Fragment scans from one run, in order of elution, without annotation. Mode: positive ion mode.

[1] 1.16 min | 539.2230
mz,intensity
337.1053,100
225.1096,32
338.1082,20
315.1182,12
383.0884,12
312.1119,11
229.0508,10
310.0994,10
407.3275,10
95.0823,9
342.1057,9
431.0894,9
205.0942,9
231.1857,9

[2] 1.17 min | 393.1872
mz,intensity
233.0806,100
183.0966,29
233.1195,24
333.1463,24
105.0311,23
195.1210,20
143.1055,19
205.1028,17
199.1203,17
112.9913,17
223.0912,17
160.0767,16
211.0970,16
174.9225,16

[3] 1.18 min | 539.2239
mz,intensity
337.1042,100
338.1089,25
225.1126,17
365.1385,12
223.0957,11
225.1518,10
222.0771,9
319.8468,9
332.9978,9
498.4951,9
185.0800,8
256.1024,8
261.1085,8
337.1568,8

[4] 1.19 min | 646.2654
mz,intensity
149.0589,100
315.1234,69
337.1043,46
316.1228,25
337.1933,19
333.1502,18
385.0644,18
403.1262,17
326.1199,15
332.1504,15
335.2142,14
337.1599,14
150.0677,13
457.2282,13

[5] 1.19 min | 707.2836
mz,intensity
365.1380,100
163.0751,24
383.1062,22
339.1124,20
397.1300,20
517.0565,20
366.1363,19
185.0827,19
490.7498,19
365.0911,19
429.2180,18
321.0816,18
337.1057,18
337.0327,17

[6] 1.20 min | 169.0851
mz,intensity
111.0454,100
141.0909,89
169.0832,75
123.0831,49
151.0413,46
151.1029,45
109.0273,44
141.0559,43
109.0684,42
112.0889,41
149.0589,41
153.0896,39
135.0447,39
124.1111,38

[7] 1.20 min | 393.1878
mz,intensity
233.0777,100
234.0820,27
378.3320,18
99.0441,15
173.1370,14
291.0410,14
132.1018,13
149.0929,13
213.1124,13
347.1892,13
165.1287,13
284.1306,13
377.2811,13
135.1024,12

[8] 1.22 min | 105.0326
mz,intensity
105.0329,100
104.0741,22
105.0679,17
104.1206,11

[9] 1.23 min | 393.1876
mz,intensity
233.0777,100
183.0998,48
236.0502,23
176.0392,21
339.1821,20
302.0975,19
234.0835,19
225.1061,19
376.1929,18
235.0830,18
287.0699,18
167.0701,17
179.1119,17
113.0971,17

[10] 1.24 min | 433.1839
mz,intensity
233.0825,100
118.0893,79
90.0529,61
225.1110,53
119.0894,36
256.0771,36
315.0551,35
189.1013,34
224.1007,33
255.1110,33
417.1026,32
233.1213,31
234.0819,31
276.0830,30

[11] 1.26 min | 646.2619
mz,intensity
149.0587,100
337.1052,79
315.1210,66
316.1250,20
338.1092,20
223.0883,19
332.1456,19
416.0555,19
337.8689,18
416.2299,17
243.0615,16
185.0745,16
216.0722,16
337.1590,15

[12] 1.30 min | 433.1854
mz,intensity
223.0920,100
118.0873,76
233.0793,50
160.9934,44
188.0758,44
354.6679,43
334.1192,42
105.0351,39
263.1290,38
183.1189,37
225.1094,35
173.9300,34
375.0646,34
199.0725,33

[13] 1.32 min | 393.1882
mz,intensity
233.0783,100
234.0814,40
188.0749,23
261.1148,23
233.0484,17
205.0432,16
202.0456,15
195.1157,14
190.0730,14
326.0913,14
183.1327,13
285.0728,13
293.0383,13
175.0384,12

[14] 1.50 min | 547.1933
mz,intensity
337.1045,100
338.1072,36
233.0779,12
234.0842,7
339.1157,5
385.1357,4
528.2262,4
544.2399,4
291.0881,4
175.0329,4
407.0587,4
228.9906,3
90.9283,3
300.0208,3

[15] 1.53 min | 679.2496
mz,intensity
365.1356,100
337.1036,63
366.1398,25
338.1089,11
337.1640,6
167.0670,5
231.0558,5
621.0506,4
427.3831,4
338.1454,4
201.0831,4
369.1035,4
374.0635,4
167.0909,4

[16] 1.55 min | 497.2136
mz,intensity
337.1064,100
338.1076,32
339.1126,20
185.0789,15
197.0781,14
261.1070,12
281.0629,10
153.9991,9
279.0769,8
165.0341,8
227.0840,8
250.0563,7
263.0940,7
365.1400,7

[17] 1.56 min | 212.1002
mz,intensity
149.0599,100
105.0336,51
150.0632,14
106.0380,11
140.0545,5
212.0999,5
102.9192,4
148.9873,4
168.0740,4
195.0990,4
109.0654,4
99.9224,4
86.9468,4
151.0580,4

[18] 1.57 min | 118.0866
mz,intensity
118.0846,100
93.8689,16
91.0516,16
80.9447,15
99.0401,15
77.0248,14
115.0566,13
76.9550,12
82.0160,11

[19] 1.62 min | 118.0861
mz,intensity
118.0847,100
99.0777,51
81.0700,37
108.0349,14

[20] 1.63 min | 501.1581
mz,intensity
501.1582,100
183.0977,58
338.1106,51
235.0403,44
194.0508,41
337.1041,41
149.0599,40
358.0494,39
267.1591,38
283.1562,36
279.0569,35
145.8605,34
206.0577,34
369.1029,33

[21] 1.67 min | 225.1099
mz,intensity
225.1112,100
149.1017,38
162.1304,27
173.0294,26
207.1323,26
198.9604,25
165.1274,24
125.1005,24
209.0803,24
200.9730,23
213.0061,21
111.0452,20
201.1393,20
206.0204,20

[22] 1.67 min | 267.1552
mz,intensity
267.1512,100
131.0822,82
87.0450,68
83.0869,65
221.1152,62
183.1136,57
222.1272,55
136.0628,54
171.0791,54
107.0857,53
260.1292,53
226.1298,52
249.1546,50
263.0194,50

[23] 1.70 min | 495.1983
mz,intensity
337.1044,100
185.0805,32
338.1085,30
153.0519,12
311.2419,9
347.1345,9
133.0492,9
223.0974,8
98.0633,8
209.0875,8
225.1149,8
348.9677,8
317.1288,8
227.0937,8

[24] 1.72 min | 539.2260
mz,intensity
337.1043,100
338.1109,53
225.1099,28
365.1328,16
337.1464,16
383.1079,14
223.0964,14
337.1402,14
349.1125,10
223.1241,10
227.0996,9
285.0962,9
378.9815,9
115.1164,9

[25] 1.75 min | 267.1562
mz,intensity
267.1576,100
245.1518,48
255.1236,43
248.8413,42
97.0639,41
109.0995,39
115.0759,38
89.8719,36
111.0453,35
149.0589,34
223.1271,34
233.1698,34
125.0562,32
239.1448,32

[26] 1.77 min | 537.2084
mz,intensity
337.1048,100
338.1089,22
365.1368,21
337.1539,13
225.1092,10
90.0566,9
336.1066,8
323.0723,8
339.0515,8
537.2007,7
290.8680,6
253.0135,6
324.1107,6
348.1291,6

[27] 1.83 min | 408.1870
mz,intensity
167.0708,100
229.1063,35
230.1173,31
233.0841,29
225.1253,19
179.0694,18
143.0676,18
211.9402,18
227.0944,18
388.2281,18
275.0898,17
193.0802,16
278.1214,16
181.0486,16

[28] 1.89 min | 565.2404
mz,intensity
365.1364,100
251.1245,47
337.1050,40
252.1281,33
366.1399,26
253.1065,24
223.0864,23
226.1361,17
253.1747,16
426.1678,15
249.0388,15
265.1032,15
217.1020,14
269.0828,14

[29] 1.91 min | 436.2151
mz,intensity
257.1430,100
225.1104,85
258.1469,44
349.1011,36
233.0762,35
235.0904,35
337.1274,33
300.1552,31
183.1056,31
241.1068,30
224.0989,29
380.3098,29
234.0939,29
203.1007,28

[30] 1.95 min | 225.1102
mz,intensity
225.1113,100
207.1397,23
181.0832,15
167.1218,13
93.0695,13
184.9853,13
203.1121,13
205.0747,13
105.0740,12
141.9569,12
207.0996,12
209.0925,12
152.0956,12
184.1455,12

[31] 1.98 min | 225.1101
mz,intensity
225.1092,100
183.1003,16
209.1468,16
209.0776,14
109.0621,13
206.0848,12
189.1094,11
206.1016,10
133.0996,10
223.0931,9
81.0718,9
119.0481,9
140.9946,9
147.1115,9

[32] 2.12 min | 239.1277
mz,intensity
163.0742,100
239.1296,54
105.0310,28
79.0830,20
97.0274,20
133.0835,20
125.0628,19
221.0444,19
117.0907,18
181.0724,18
193.0835,17
191.0744,16
205.0572,16
205.1170,15

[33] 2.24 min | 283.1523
mz,intensity
283.1539,100
265.1464,40
266.1073,29
253.0834,28
189.0916,25
133.0835,24
179.1170,23
183.1002,22
149.0684,21
174.9935,21
277.0281,21
139.0751,21
164.0369,21
97.0658,20

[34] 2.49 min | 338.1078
mz,intensity
338.1070,100
271.1147,16
180.0708,15
254.1244,15
147.0429,15
202.0540,15
119.0871,14
197.0724,14
154.8884,14
305.1349,14
125.0895,13
124.0357,13
135.0792,13
267.0974,13

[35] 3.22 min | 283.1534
mz,intensity
283.1516,100
137.0948,24
267.1622,20
261.0377,19
265.1478,18
249.1509,17
223.1330,17
253.0843,15
95.0863,14
227.1236,14
147.0537,14
183.1092,13
95.0484,13
121.1044,12

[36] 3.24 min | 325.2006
mz,intensity
325.1965,100
307.2359,20
167.1064,19
323.1431,19
309.2060,17
99.0445,15
273.1850,15
271.1704,14
323.1892,13
289.1395,12
307.1913,12
323.1584,12
207.1403,12
209.1493,12

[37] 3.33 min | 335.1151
mz,intensity
230.0698,100
150.0632,33
149.0598,32
285.0647,17
231.0706,14
301.1808,13
333.1653,12
151.0642,10
197.0129,10
299.1722,9
160.9953,9
319.2013,9
105.0476,9
138.0641,9

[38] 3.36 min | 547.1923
mz,intensity
337.1049,100
338.1078,24
233.0770,23
181.0486,8
335.1820,8
337.2002,7
339.1399,6
207.1010,6
339.1754,6
234.0810,5
339.1125,5
305.1408,5
337.1574,4
343.1137,4

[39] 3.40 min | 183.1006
mz,intensity
183.0987,100
123.0787,81
109.1017,79
165.0909,79
137.1345,74
125.0589,72
107.0805,64
161.0952,60
147.1151,39
161.0669,36
97.9689,35
129.0919,34
119.0894,32
176.0788,31

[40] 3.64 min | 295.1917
mz,intensity
277.1819,100
119.0840,93
195.1049,81
167.1059,80
159.1126,71
151.1104,65
191.1048,58
201.1649,54
259.1706,50
110.0233,48
225.0553,43
101.0582,42
177.1354,42
215.1849,41

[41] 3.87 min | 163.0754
mz,intensity
163.0734,100
106.0338,40
131.0458,40
84.0938,38
145.0668,35
146.0525,34
86.8856,32
105.0321,30
83.0905,28
135.0768,27
123.0413,27
145.0261,24
157.8761,4

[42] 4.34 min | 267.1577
mz,intensity
267.1582,100
249.1455,40
99.0786,32
249.1126,27
153.0877,24
165.0852,23
247.1242,22
188.8390,22
115.0375,21
88.9265,20
202.1360,20
149.1008,19
184.0700,19
223.0558,19

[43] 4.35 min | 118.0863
mz,intensity
118.0863,100
118.1255,15
117.0160,14
117.0697,12

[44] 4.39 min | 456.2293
mz,intensity
456.2291,100
211.0929,58
267.1190,23
167.1055,18
213.0907,16
403.2511,16
245.1380,16
171.1014,14
183.0979,14
165.0904,14
277.1797,13
454.2413,11
135.0817,11
437.2603,11

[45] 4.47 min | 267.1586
mz,intensity
267.1584,100
245.1086,18
111.0434,17
233.1550,16
256.1093,16
171.1108,15
231.1621,15
87.0434,15
113.0254,15
183.0953,14
95.0476,14
216.0844,14
203.1069,14
233.1763,14

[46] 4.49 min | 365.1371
mz,intensity
365.1344,100
363.2181,25
363.1805,14
99.0482,12
231.1046,11
313.1812,11
349.2463,10
95.1058,10
205.1203,9
253.1245,9
187.1413,9
199.1096,9
332.0233,9
207.1037,9

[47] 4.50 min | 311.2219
mz,intensity
311.2184,100
293.2110,41
275.1960,41
147.1123,24
169.1195,24
193.1236,22
277.2204,21
294.2095,19
309.1974,19
295.2296,18
107.0860,18
222.0804,17
189.1070,17
229.0873,17

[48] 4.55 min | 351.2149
mz,intensity
351.2146,100
349.1966,18
333.2010,8
131.0869,6
332.2357,6
263.1404,6
217.0766,6
313.1807,6
255.0823,5
269.1904,5
272.1960,5
290.2173,5
186.1470,5
190.1223,5

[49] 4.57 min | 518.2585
mz,intensity
441.2050,100
93.0752,69
481.2916,57
501.3154,51
499.2942,49
483.2468,48
207.1362,47
99.0450,46
515.2854,45
261.1527,43
261.1080,42
221.1124,42
117.0697,41
128.0819,40

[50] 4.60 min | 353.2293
mz,intensity
353.2275,100
351.2126,59
351.1757,16
337.2299,15
175.1554,14
279.8411,14
195.1046,13
217.1196,13
161.1375,12
217.1665,12
296.0951,11
161.0113,11
185.0882,11
124.1088,11

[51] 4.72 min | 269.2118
mz,intensity
251.2022,100
97.0639,64
252.2020,55
193.1243,48
95.0870,47
87.0469,41
129.0782,41
133.0974,38
252.1162,38
133.0286,37
111.1186,36
110.1255,35
218.1812,35
109.1037,35

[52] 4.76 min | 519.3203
mz,intensity
501.3035,100
517.2703,98
517.3086,84
341.1913,59
387.2396,42
483.2907,41
483.3210,40
245.1362,39
121.0672,38
227.1201,38
207.0985,35
373.2399,35
95.0824,35
171.1022,33

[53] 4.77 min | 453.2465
mz,intensity
453.2463,100
451.2695,39
211.0922,19
93.0734,18
123.0802,18
451.2236,18
227.1251,16
437.2448,16
181.1223,16
198.1301,16
133.1020,14
209.1367,14
123.1165,13
287.1257,13

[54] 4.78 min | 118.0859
mz,intensity
118.0838,100
97.0286,20
100.0357,12
91.0497,9

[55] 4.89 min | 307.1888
mz,intensity
291.1975,100
307.1875,89
289.1820,74
151.0750,56
191.1078,55
224.2328,50
273.1857,41
112.9913,35
206.0776,34
181.0938,34
263.2143,32
93.0695,32
125.0939,32
145.1052,32

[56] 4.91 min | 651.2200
mz,intensity
337.1050,100
335.2184,49
338.1064,37
336.2239,14
649.3526,12
201.0889,10
337.2309,9
307.1905,8
163.1115,7
316.2834,7
615.3598,7
149.0929,7
648.3489,7
617.3634,6

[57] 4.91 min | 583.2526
mz,intensity
337.1048,100
581.2943,58
338.1075,38
267.1588,25
335.2226,24
227.1260,22
97.0992,17
123.0796,15
581.3644,15
261.1438,15
223.1340,15
411.2006,13
183.1014,12
137.0572,12

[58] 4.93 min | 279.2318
mz,intensity
279.2340,100
109.1003,74
177.1719,55
95.0865,52
233.1296,52
172.9591,49
198.1009,46
109.0643,45
236.1724,45
152.0467,43
127.1089,43
149.0605,43
277.1792,43
117.0719,40

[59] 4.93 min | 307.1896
mz,intensity
307.1900,100
289.1807,77
291.1942,46
273.1809,44
157.1056,34
182.1120,28
290.1905,27
249.0578,27
109.1016,26
163.0737,26
290.0922,26
144.0560,26
161.0946,26
241.1101,26

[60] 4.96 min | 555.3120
mz,intensity
555.3109,100
519.3339,18
552.3165,16
553.3272,14
519.2926,14
539.3605,13
227.1290,12
333.2006,12
183.1139,11
189.1108,11
199.0950,11
125.0983,11
409.2148,10
319.1884,10

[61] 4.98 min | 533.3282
mz,intensity
515.3178,100
387.2355,85
227.1257,73
217.1396,69
127.1094,62
531.2958,62
245.1405,53
531.3567,51
373.2278,50
189.1106,49
187.1460,42
530.3517,38
261.1238,37
184.0706,37

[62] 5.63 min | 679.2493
mz,intensity
365.1371,100
337.1051,59
366.1390,23
338.1085,13
179.1048,7
677.4100,6
367.2494,6
365.1917,6
243.1021,5
227.1356,5
628.4298,5
337.1516,4
149.0601,4
455.3409,4

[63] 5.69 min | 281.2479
mz,intensity
95.0854,100
155.1089,84
147.1160,81
263.2325,77
245.2251,67
281.2516,64
105.0701,62
139.0730,58
155.1461,57
173.1371,57
97.1015,55
105.0325,55
127.1144,55
207.1724,54

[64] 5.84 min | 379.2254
mz,intensity
175.0164,100
379.2285,56
305.1524,51
377.2275,26
193.0253,26
149.0589,25
193.0554,23
249.0871,20
176.0215,19
349.6848,19
281.2129,18
187.1084,17
218.1431,17
133.0850,17

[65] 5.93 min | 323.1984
mz,intensity
137.0014,100
307.2599,92
213.0519,88
156.9917,82
211.0732,82
155.0105,47
269.1137,47
267.1371,41
192.0928,41
104.0720,40
138.0049,40
138.9783,40
78.9418,37
135.1132,36

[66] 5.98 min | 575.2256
mz,intensity
365.1378,100
233.0774,41
366.1390,25
337.1077,10
367.1411,9
573.3475,8
521.3615,8
295.2269,7
313.2719,6
365.1860,6
227.1295,6
227.1367,6
261.1108,6
321.1975,6

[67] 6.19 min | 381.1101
mz,intensity
381.1104,100
247.1290,10
119.0872,8
136.0421,8
86.0963,8
347.2542,8
207.0719,8
109.1016,7
266.1237,7
323.0758,7
335.1960,7
191.1103,7
282.2905,7
336.2632,7

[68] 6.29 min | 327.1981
mz,intensity
91.0517,100
95.0863,94
213.0616,88
267.1755,80
309.2568,67
118.0807,62
265.1875,62
325.2296,61
109.0995,59
151.0727,59
153.0828,59
293.2139,59
253.1621,57
237.1203,56

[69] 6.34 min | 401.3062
mz,intensity
271.1424,100
215.0670,88
187.0657,83
169.0504,71
141.0495,58
159.0642,55
123.0355,28
299.2155,28
243.1386,27
272.1481,16
197.0522,14
216.0711,11
233.0820,9
142.0504,9

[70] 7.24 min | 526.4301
mz,intensity
526.4294,100
509.4071,71
177.1115,34
133.0855,24
183.2120,23
510.4110,21
515.3504,20
524.4132,20
141.1669,20
327.2058,19
492.3737,17
143.0888,15
215.1060,15
139.0821,15

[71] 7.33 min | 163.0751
mz,intensity
163.0770,100
105.0333,94
145.0644,37
106.0358,33
122.8761,4

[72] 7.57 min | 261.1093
mz,intensity
127.1162,100
115.0778,94
131.0844,90
133.1040,86
191.1429,85
236.9852,83
107.0843,81
207.1345,81
139.0773,72
81.0681,71
243.1553,71
145.0739,64
225.1533,64
210.1522,62

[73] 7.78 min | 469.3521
mz,intensity
469.3509,100
450.3762,46
453.3374,46
239.1486,44
109.0995,44
451.3713,42
449.3824,38
111.0788,37
89.0606,34
175.0935,31
455.3531,29
452.3647,26
133.0848,25
213.1084,24

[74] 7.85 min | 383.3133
mz,intensity
383.3127,100
338.3412,40
173.1159,21
125.1317,21
101.0702,20
137.1329,20
200.1483,20
197.0780,20
171.1416,20
205.1029,20
358.2001,20
229.0509,19
111.1207,18
130.0783,18

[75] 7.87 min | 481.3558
mz,intensity
481.3560,100
479.3337,18
465.3803,15
399.3198,8
466.3764,7
444.3419,7
125.0948,7
179.1022,6
337.2847,6
435.3675,6
240.1603,5
225.1079,5
133.0853,5
150.1091,5

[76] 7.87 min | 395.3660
mz,intensity
395.3667,100
159.1157,28
377.3271,27
213.1631,20
195.1230,19
133.0967,18
215.1849,18
393.2958,18
107.0824,16
189.1642,16
378.3268,14
197.1350,13
139.1479,12
145.1030,12

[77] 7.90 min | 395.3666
mz,intensity
395.3682,100
145.0992,55
173.1375,54
377.3287,47
393.3174,42
393.3498,38
378.3303,34
149.1340,30
227.2145,29
330.3478,28
81.0682,27
109.1041,25
99.1153,24
163.1106,23

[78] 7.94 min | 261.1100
mz,intensity
261.1092,100
225.1568,11
151.1094,10
174.1244,9
167.1091,8
119.0850,8
227.1656,7
220.1087,7
130.1306,1

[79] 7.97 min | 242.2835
mz,intensity
242.2861,100
89.9756,19
150.9775,19
127.1456,18
237.9507,17
208.1462,16
110.0672,16
152.0737,15
83.0472,14
99.0442,13
149.1027,13
227.2047,13
181.1182,12
107.0640,5

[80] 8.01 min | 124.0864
mz,intensity
124.0867,100
106.0645,6

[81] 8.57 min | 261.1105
mz,intensity
261.1108,100
184.9696,14
179.1841,13
139.0732,11
228.1738,10
153.9131,9
151.1096,8
227.1720,8
208.1465,7
225.1393,7
244.1169,7
209.1486,5
251.0322,1

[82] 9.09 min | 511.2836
mz,intensity
142.9391,100
511.2817,19
109.0975,9
257.2492,9
165.0981,8
246.2176,7
241.1782,7
139.1457,7
151.1095,7
158.1339,7
455.2079,7
473.2596,7
237.1879,7
451.2215,7

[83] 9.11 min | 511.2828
mz,intensity
142.9385,100
142.9597,27
511.2834,18
225.1836,13
125.1034,13
170.1291,13
131.0710,11
173.1317,11
247.1665,10
368.1514,10
509.3564,10
144.9428,10
459.2114,10
243.1329,10

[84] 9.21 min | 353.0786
mz,intensity
351.2125,100
353.0785,67
116.1167,42
216.9294,32
252.0217,31
212.7716,29
123.1187,28
127.0761,28
158.9622,26
334.2143,26
226.1212,25
283.1430,25
257.2235,24
87.0414,23

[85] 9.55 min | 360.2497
mz,intensity
163.1062,100
105.0538,29
164.1105,16
226.9946,3
149.9748,3
107.0969,3
106.0585,2
344.2306,2
118.1184,2
179.9935,2
229.1673,2
90.9933,2
231.1185,2
107.0619,2

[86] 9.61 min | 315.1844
mz,intensity
149.0883,100
165.1223,11
109.0190,9
137.1234,9
202.1300,9
105.0506,8
150.0916,8
313.2324,8
263.2321,8
231.1824,8
297.3341,8
99.0989,7
245.1620,6
291.8543,6

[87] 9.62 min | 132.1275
mz,intensity
132.1287,100
86.1130,61
87.1158,12
110.9768,11
118.9888,11
75.8873,7
117.0043,4

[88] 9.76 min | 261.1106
mz,intensity
261.1110,100
227.1564,15
204.0650,10
82.9439,9
244.1197,8
87.8723,8
244.1566,8
224.1375,8
218.0900,8
127.0750,7
219.1216,7
209.1479,7
166.0928,7
214.1421,7

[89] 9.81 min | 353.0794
mz,intensity
351.2149,100
353.0785,47
351.1835,20
226.9561,18
216.9276,16
151.0924,15
333.2123,15
181.1182,14
103.0786,14
173.1527,13
140.0970,13
275.1592,13
265.1197,13
297.1533,13

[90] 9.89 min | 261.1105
mz,intensity
261.1108,100
227.1566,8
192.9559,7
207.1349,7
109.1016,7
99.0401,6
225.1508,6
184.9422,6
158.1287,5
184.9854,5
124.0889,5
209.1194,5
243.1236,5
234.1513,5

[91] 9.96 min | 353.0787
mz,intensity
353.0761,100
351.2206,34
230.1395,26
218.9334,15
109.1077,13
228.1252,13
124.0866,12
184.9447,11
191.8749,10
231.1413,10
250.7292,10
216.9204,9
295.1858,9
226.9558,9

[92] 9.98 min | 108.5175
mz,intensity
87.0034,100
98.0139,62
86.0059,36
96.0092,36
99.0124,21
90.9468,15
87.0989,11
103.0120,9
102.9938,8

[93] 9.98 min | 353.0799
mz,intensity
353.0794,100
351.2098,27
307.8810,14
329.1790,13
167.0474,12
222.9371,12
276.8655,11
197.0949,10
272.0715,10
296.1568,9
339.2114,9
344.9689,9
231.1231,9
286.1075,9

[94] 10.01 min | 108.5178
mz,intensity
87.0041,100
98.0148,43
96.0054,28
89.0090,24
90.9458,21
86.0060,17
105.0028,12
100.1332,12
101.0224,9
98.9690,5
98.0929,5

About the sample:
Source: Homo sapiens
Acquired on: maXis
Preparation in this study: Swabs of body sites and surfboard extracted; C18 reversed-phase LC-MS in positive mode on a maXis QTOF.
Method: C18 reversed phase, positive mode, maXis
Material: skin swab: Chest
Title: Surferbiome Ireland
Keywords: surfer, american gut
